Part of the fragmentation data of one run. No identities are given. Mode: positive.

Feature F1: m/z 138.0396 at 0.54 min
productMz = { 134.036, 133.035, 128.951, 118.942, 115.024, 109.065, 103.024, 102.970, 102.022, 100.024, 90.948, 84.960, 81.070, 72.937, 56.965 };
abundance = { 23, 999, 47, 24, 320, 25, 89, 77, 44, 92, 83, 526, 21, 23, 282 };

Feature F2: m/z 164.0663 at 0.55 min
productMz = { 158.048, 154.046, 153.042, 146.030, 136.035, 135.032, 133.034, 133.016, 128.071, 123.040, 123.032, 118.035, 107.001, 105.033, 105.022, 100.024, 82.014 };
abundance = { 27, 24, 313, 39, 69, 999, 29, 38, 23, 33, 43, 124, 33, 30, 116, 369, 70 };

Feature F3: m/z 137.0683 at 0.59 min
productMz = { 137.069, 104.992, 104.003, 90.947, 88.997, 62.982, 50.938 };
abundance = { 848, 999, 45, 66, 79, 523, 40 };

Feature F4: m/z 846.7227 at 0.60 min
productMz = { 320.801, 290.765, 288.769, 286.771, 274.793, 272.795, 270.797, 264.852, 232.896, 224.865, 222.867, 216.921, 122.925, 116.891, 114.893, 112.896, 98.919, 96.922, 80.948 };
abundance = { 23, 21, 59, 44, 30, 76, 23, 43, 67, 65, 49, 67, 21, 56, 467, 999, 140, 378, 68 };

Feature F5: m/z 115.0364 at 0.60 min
productMz = { 115.037, 102.054 };
abundance = { 999, 37 };

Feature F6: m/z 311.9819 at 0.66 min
productMz = { 294.117, 214.005, 213.001, 192.024, 164.930, 124.087, 123.079 };
abundance = { 24, 290, 232, 123, 999, 24, 26 };

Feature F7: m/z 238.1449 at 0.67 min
productMz = { 208.002, 192.122, 192.086, 189.992, 181.987, 179.971, 177.992, 167.993, 164.985, 163.977, 162.112, 151.977, 149.961, 145.966, 135.945, 133.966, 131.950, 125.961, 108.958, 107.951, 90.948, 72.937 };
abundance = { 62, 50, 28, 39, 27, 58, 999, 39, 118, 202, 31, 162, 159, 96, 30, 49, 67, 80, 31, 69, 82, 34 };

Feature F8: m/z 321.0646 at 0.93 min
productMz = { 246.979, 241.022, 229.018, 228.976, 228.023, 223.012, 222.012, 211.008, 209.060, 205.038, 203.996, 202.988, 199.008, 172.992, 164.985, 154.982, 149.012, 131.974, 117.959, 86.097 };
abundance = { 390, 47, 999, 345, 51, 79, 68, 151, 40, 22, 23, 48, 172, 40, 43, 44, 53, 22, 44, 38 };

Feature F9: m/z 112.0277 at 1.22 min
productMz = { 112.028, 99.020, 93.020, 90.015, 84.015, 75.010, 74.975, 57.034, 56.965 };
abundance = { 21, 47, 809, 69, 999, 174, 22, 32, 156 };

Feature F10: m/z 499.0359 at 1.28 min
productMz = { 388.983, 388.827, 323.006, 321.999, 304.995, 303.988, 297.208, 247.962, 245.982, 225.020, 203.897, 164.985, 157.039, 83.962 };
abundance = { 48, 28, 235, 32, 999, 99, 22, 84, 42, 23, 22, 122, 21, 21 };

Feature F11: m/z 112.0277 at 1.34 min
productMz = { 112.028, 99.020, 93.020, 90.015, 85.028, 84.015, 75.010, 71.013, 57.034, 56.965 };
abundance = { 21, 35, 818, 37, 67, 999, 147, 33, 45, 128 };

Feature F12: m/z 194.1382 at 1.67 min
productMz = { 177.007, 176.071, 171.958, 167.023, 166.985, 165.987, 164.984, 153.948, 152.986, 152.951, 150.991, 149.992, 149.012, 148.075, 135.044, 131.002, 128.951, 112.991, 111.968, 109.959, 108.961, 107.960 };
abundance = { 268, 161, 86, 143, 201, 616, 283, 225, 57, 97, 108, 57, 999, 349, 223, 898, 51, 430, 204, 667, 209, 96 };

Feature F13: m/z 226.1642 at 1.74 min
productMz = { 223.075, 197.013, 184.948, 180.085, 179.081, 170.997, 165.065, 152.987, 143.920, 135.055, 128.144, 124.040, 108.044, 107.032, 106.029, 101.059, 58.076 };
abundance = { 288, 95, 474, 234, 999, 55, 73, 100, 68, 68, 46, 71, 56, 63, 622, 69, 41 };

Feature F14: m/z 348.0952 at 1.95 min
productMz = { 348.095, 330.087, 297.074, 292.070, 282.063, 274.060, 256.049, 248.021, 230.010, 228.054, 218.033, 200.024, 173.128, 147.076, 130.050, 112.076, 86.096, 72.081 };
abundance = { 36, 32, 22, 444, 21, 999, 160, 26, 80, 26, 109, 63, 32, 32, 22, 34, 43, 21 };

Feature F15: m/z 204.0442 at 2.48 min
productMz = { 186.148, 181.029, 163.018, 162.030, 158.117, 151.018, 145.008, 139.982, 133.008, 132.102, 124.112, 121.958, 97.008, 86.096, 84.081, 81.000 };
abundance = { 29, 411, 999, 22, 31, 78, 322, 21, 48, 20, 33, 65, 22, 110, 46, 44 };

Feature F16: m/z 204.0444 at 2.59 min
productMz = { 186.149, 181.029, 163.018, 158.117, 151.018, 145.065, 145.007, 139.982, 134.081, 133.007, 132.102, 130.086, 124.112, 121.958, 112.076, 111.044, 97.008, 81.001, 71.049, 70.065 };
abundance = { 87, 450, 999, 45, 87, 134, 357, 37, 116, 57, 34, 21, 35, 85, 39, 20, 25, 39, 37, 40 };

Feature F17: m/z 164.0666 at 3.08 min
productMz = { 149.012, 145.008, 141.965, 141.052, 139.982, 132.050, 131.002, 123.955, 123.040, 121.958, 118.035, 115.087, 105.033, 100.024, 82.014, 56.965 };
abundance = { 144, 30, 20, 37, 41, 42, 60, 90, 114, 150, 333, 288, 132, 999, 197, 23 };

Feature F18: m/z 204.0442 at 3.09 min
productMz = { 186.034, 181.029, 163.018, 162.031, 151.018, 145.008, 139.982, 133.008, 121.958, 97.008, 81.000 };
abundance = { 28, 436, 999, 38, 90, 360, 44, 42, 123, 24, 40 };

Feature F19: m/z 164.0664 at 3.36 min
productMz = { 164.070, 149.012, 145.008, 141.050, 139.982, 132.050, 131.001, 123.955, 123.040, 121.958, 118.035, 115.087, 106.037, 105.033, 100.024, 82.014 };
abundance = { 20, 110, 30, 45, 26, 27, 43, 82, 135, 129, 332, 202, 23, 114, 999, 198 };

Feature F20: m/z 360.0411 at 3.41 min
productMz = { 337.027, 319.015, 281.001, 273.064, 262.990, 257.070, 255.054, 244.979, 199.028, 172.029, 167.023, 149.012, 131.002, 120.080, 86.096 };
abundance = { 171, 517, 36, 37, 493, 69, 273, 136, 83, 64, 191, 999, 330, 28, 68 };

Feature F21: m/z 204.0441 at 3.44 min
productMz = { 186.034, 181.029, 163.018, 162.030, 151.018, 145.008, 139.982, 139.968, 133.007, 125.002, 121.958, 81.000 };
abundance = { 33, 466, 999, 45, 73, 331, 53, 22, 46, 23, 186, 29 };

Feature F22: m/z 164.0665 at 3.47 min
productMz = { 164.069, 149.012, 141.051, 139.981, 139.969, 136.076, 132.049, 131.001, 123.955, 123.040, 121.958, 118.035, 115.087, 105.033, 100.024, 82.014 };
abundance = { 35, 92, 40, 21, 25, 37, 31, 38, 85, 100, 116, 305, 185, 107, 999, 188 };

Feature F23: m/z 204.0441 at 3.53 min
productMz = { 186.034, 181.029, 163.018, 162.031, 151.018, 145.008, 139.982, 139.968, 133.008, 121.958, 81.000 };
abundance = { 24, 406, 999, 38, 86, 350, 62, 25, 52, 179, 33 };

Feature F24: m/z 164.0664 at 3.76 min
productMz = { 149.012, 141.051, 139.982, 139.968, 132.049, 131.001, 123.955, 123.040, 121.958, 118.035, 115.087, 105.033, 100.024, 82.014 };
abundance = { 112, 52, 23, 20, 35, 44, 80, 129, 121, 328, 222, 95, 999, 178 };

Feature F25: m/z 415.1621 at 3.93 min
productMz = { 415.163, 286.097, 268.086, 263.080, 245.069, 227.059 };
abundance = { 71, 31, 66, 650, 999, 104 };

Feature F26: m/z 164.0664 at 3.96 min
productMz = { 149.012, 141.051, 136.076, 132.049, 131.001, 123.955, 123.040, 121.958, 118.035, 115.087, 105.033, 100.024, 89.060, 82.014 };
abundance = { 127, 54, 23, 35, 46, 66, 130, 92, 321, 256, 95, 999, 23, 189 };

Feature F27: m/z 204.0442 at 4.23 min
productMz = { 192.115, 186.034, 181.029, 163.018, 162.031, 151.018, 145.008, 139.982, 139.969, 135.032, 133.008, 125.002, 121.958, 97.008, 81.000 };
abundance = { 25, 34, 458, 999, 62, 93, 345, 71, 53, 21, 47, 21, 340, 21, 21 };

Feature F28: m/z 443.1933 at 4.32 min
productMz = { 443.195, 282.101, 277.096, 259.085, 241.075 };
abundance = { 110, 89, 596, 999, 138 };

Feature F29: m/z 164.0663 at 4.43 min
productMz = { 149.012, 141.051, 136.076, 132.049, 131.002, 123.955, 123.040, 121.958, 118.035, 115.087, 105.033, 100.024, 82.014 };
abundance = { 91, 50, 28, 27, 38, 54, 140, 88, 322, 165, 89, 999, 182 };

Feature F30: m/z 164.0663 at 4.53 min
productMz = { 149.012, 141.051, 132.050, 131.002, 123.955, 123.040, 121.958, 118.035, 115.087, 105.033, 100.024, 82.014 };
abundance = { 106, 48, 26, 42, 52, 143, 77, 324, 205, 82, 999, 180 };

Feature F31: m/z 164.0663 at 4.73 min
productMz = { 149.012, 141.051, 132.049, 131.001, 123.955, 123.040, 121.958, 118.035, 115.087, 105.034, 100.024, 82.014 };
abundance = { 97, 52, 31, 41, 53, 145, 84, 336, 192, 87, 999, 202 };

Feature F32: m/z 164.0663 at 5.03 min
productMz = { 149.012, 141.051, 132.050, 131.002, 123.955, 123.040, 121.958, 118.035, 115.087, 105.033, 100.024, 82.014 };
abundance = { 134, 68, 33, 45, 52, 145, 71, 386, 268, 88, 999, 182 };

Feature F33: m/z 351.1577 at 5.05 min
productMz = { 328.143, 310.132, 305.127, 287.116, 269.106 };
abundance = { 62, 75, 999, 948, 169 };

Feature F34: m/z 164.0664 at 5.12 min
productMz = { 149.012, 141.051, 132.049, 131.001, 123.955, 123.040, 121.958, 118.035, 115.087, 105.033, 100.024, 82.014 };
abundance = { 80, 58, 25, 35, 54, 141, 75, 319, 162, 90, 999, 194 };

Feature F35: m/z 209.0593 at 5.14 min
productMz = { 209.060, 191.050, 173.039, 167.013, 162.007, 161.038, 153.034, 147.023, 145.010, 143.997, 135.023, 133.007, 126.972, 125.986, 125.954, 123.023, 120.981, 117.959, 102.970, 84.960 };
abundance = { 624, 50, 281, 27, 30, 68, 169, 25, 20, 277, 415, 51, 23, 283, 56, 129, 39, 49, 142, 999 };

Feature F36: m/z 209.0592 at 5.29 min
productMz = { 209.060, 191.049, 173.039, 168.072, 167.013, 162.007, 161.039, 153.034, 143.997, 135.023, 133.008, 126.990, 126.972, 125.986, 125.954, 123.023, 120.981, 117.960, 102.970, 84.960 };
abundance = { 468, 42, 199, 25, 26, 24, 34, 109, 270, 357, 36, 26, 26, 311, 50, 87, 43, 64, 145, 999 };

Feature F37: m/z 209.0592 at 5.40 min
productMz = { 209.060, 191.049, 173.039, 167.013, 161.039, 153.034, 145.010, 145.000, 143.997, 135.023, 133.007, 126.972, 125.986, 125.953, 123.023, 120.981, 117.960, 102.970, 85.963, 84.960 };
abundance = { 436, 25, 186, 28, 34, 104, 20, 20, 279, 335, 30, 26, 296, 59, 77, 35, 82, 160, 21, 999 };

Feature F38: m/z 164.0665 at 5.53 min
productMz = { 149.012, 141.051, 132.049, 131.001, 123.955, 123.040, 121.958, 118.035, 115.087, 105.034, 100.024, 82.014, 56.965 };
abundance = { 159, 58, 50, 57, 40, 155, 65, 317, 326, 76, 999, 189, 26 };

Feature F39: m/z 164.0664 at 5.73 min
productMz = { 149.012, 141.051, 132.050, 131.001, 123.955, 123.040, 121.958, 118.035, 115.087, 105.033, 100.024, 82.014 };
abundance = { 115, 61, 37, 50, 36, 168, 50, 351, 243, 75, 999, 196 };

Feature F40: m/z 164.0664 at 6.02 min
productMz = { 149.012, 141.051, 132.049, 131.001, 123.955, 123.040, 121.958, 118.035, 115.087, 105.033, 100.024, 82.014 };
abundance = { 69, 63, 22, 27, 34, 165, 52, 324, 142, 78, 999, 207 };

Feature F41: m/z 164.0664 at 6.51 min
productMz = { 149.012, 141.051, 132.049, 131.002, 123.955, 123.040, 121.958, 118.035, 115.087, 105.033, 100.024, 82.014, 56.965 };
abundance = { 130, 69, 43, 53, 26, 155, 45, 305, 266, 86, 999, 201, 21 };

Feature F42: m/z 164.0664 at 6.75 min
productMz = { 149.012, 141.051, 132.049, 131.002, 123.955, 123.040, 121.958, 118.035, 115.087, 105.034, 100.024, 82.014 };
abundance = { 86, 58, 31, 37, 23, 177, 37, 309, 183, 85, 999, 201 };

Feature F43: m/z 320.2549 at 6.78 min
productMz = { 320.256, 233.938, 224.988, 215.928, 210.922, 192.911, 184.889, 183.995, 159.987, 147.077, 121.102, 78.029 };
abundance = { 999, 76, 35, 120, 63, 125, 74, 34, 37, 32, 35, 31 };

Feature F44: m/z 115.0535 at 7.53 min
productMz = { 87.092, 58.065, 56.050 };
abundance = { 697, 999, 125 };

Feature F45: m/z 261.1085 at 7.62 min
productMz = { 261.108, 243.209, 201.073, 196.975, 178.946, 173.811, 149.133, 121.101, 116.071, 107.085, 98.034, 95.085, 69.070 };
abundance = { 999, 126, 143, 139, 120, 101, 95, 104, 104, 112, 91, 126, 98 };

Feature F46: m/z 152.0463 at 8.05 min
productMz = { 138.980, 133.974, 120.025, 116.972, 115.964, 112.018, 111.020, 109.019, 100.014, 98.007, 97.009, 89.002, 88.004, 78.999, 69.993 };
abundance = { 120, 123, 32, 31, 235, 71, 999, 42, 256, 31, 377, 45, 738, 119, 29 };

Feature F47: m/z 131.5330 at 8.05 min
productMz = { 117.960, 116.972, 115.964, 113.964, 111.020, 106.015, 100.014, 98.007, 97.010, 96.009, 89.002, 88.004, 87.004, 78.999, 77.999 };
abundance = { 22, 67, 457, 234, 201, 79, 82, 65, 999, 94, 63, 991, 436, 52, 20 };

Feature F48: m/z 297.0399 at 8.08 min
productMz = { 274.025, 256.263, 256.037, 251.036, 233.899, 233.022, 230.035, 229.999, 229.027, 228.020, 215.011, 214.015, 212.047, 205.027, 201.072, 189.032, 187.016, 186.009, 171.021, 113.071, 97.101, 80.948 };
abundance = { 150, 57, 122, 51, 44, 447, 62, 26, 42, 330, 999, 31, 89, 74, 104, 256, 295, 42, 487, 792, 31, 48 };

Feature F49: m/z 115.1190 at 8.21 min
productMz = { 87.092, 58.065, 56.050 };
abundance = { 672, 999, 131 };

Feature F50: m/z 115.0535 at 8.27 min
productMz = { 87.092, 58.065, 56.050 };
abundance = { 637, 999, 131 };

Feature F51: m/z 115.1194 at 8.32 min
productMz = { 87.092, 58.065, 56.050 };
abundance = { 661, 999, 129 };

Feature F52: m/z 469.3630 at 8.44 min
productMz = { 469.370, 208.792, 94.100, 89.060 };
abundance = { 999, 64, 61, 316 };

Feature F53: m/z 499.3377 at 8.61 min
productMz = { 499.336, 304.060, 226.951, 158.964, 121.899, 90.977 };
abundance = { 999, 53, 188, 229, 37, 165 };

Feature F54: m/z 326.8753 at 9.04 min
productMz = { 300.194, 247.129, 185.172, 90.977 };
abundance = { 54, 63, 55, 999 };

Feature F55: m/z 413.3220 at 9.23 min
productMz = { 413.323, 372.165, 371.162, 144.889, 118.933 };
abundance = { 999, 143, 218, 11, 11 };

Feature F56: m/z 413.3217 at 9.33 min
productMz = { 413.324, 405.247, 372.166, 371.161, 333.297, 154.060 };
abundance = { 999, 22, 117, 148, 23, 21 };

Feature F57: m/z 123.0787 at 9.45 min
productMz = { 123.079, 82.053, 81.045 };
abundance = { 47, 999, 32 };

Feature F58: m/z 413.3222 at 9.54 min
productMz = { 413.323, 372.165, 371.163, 252.014, 169.967 };
abundance = { 999, 118, 129, 15, 15 };

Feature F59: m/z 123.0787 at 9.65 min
productMz = { 123.080, 82.053, 81.045 };
abundance = { 31, 999, 60 };

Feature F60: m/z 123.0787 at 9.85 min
productMz = { 123.079, 82.053, 81.045 };
abundance = { 55, 999, 21 };

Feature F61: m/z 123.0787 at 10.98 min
productMz = { 123.080, 82.053, 81.045 };
abundance = { 57, 999, 40 };

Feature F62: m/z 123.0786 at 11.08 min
productMz = { 123.079, 82.053, 81.045 };
abundance = { 40, 999, 78 };

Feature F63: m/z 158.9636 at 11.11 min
productMz = { 132.056, 118.040, 117.091, 90.977, 66.034 };
abundance = { 35, 83, 33, 999, 20 };

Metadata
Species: Mandrillus sphinx
Mass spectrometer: Q Exactive
Sample: extract: 50% methanol; material: feces; method: LC-MS/MS, Q Exactive, DDA
Study: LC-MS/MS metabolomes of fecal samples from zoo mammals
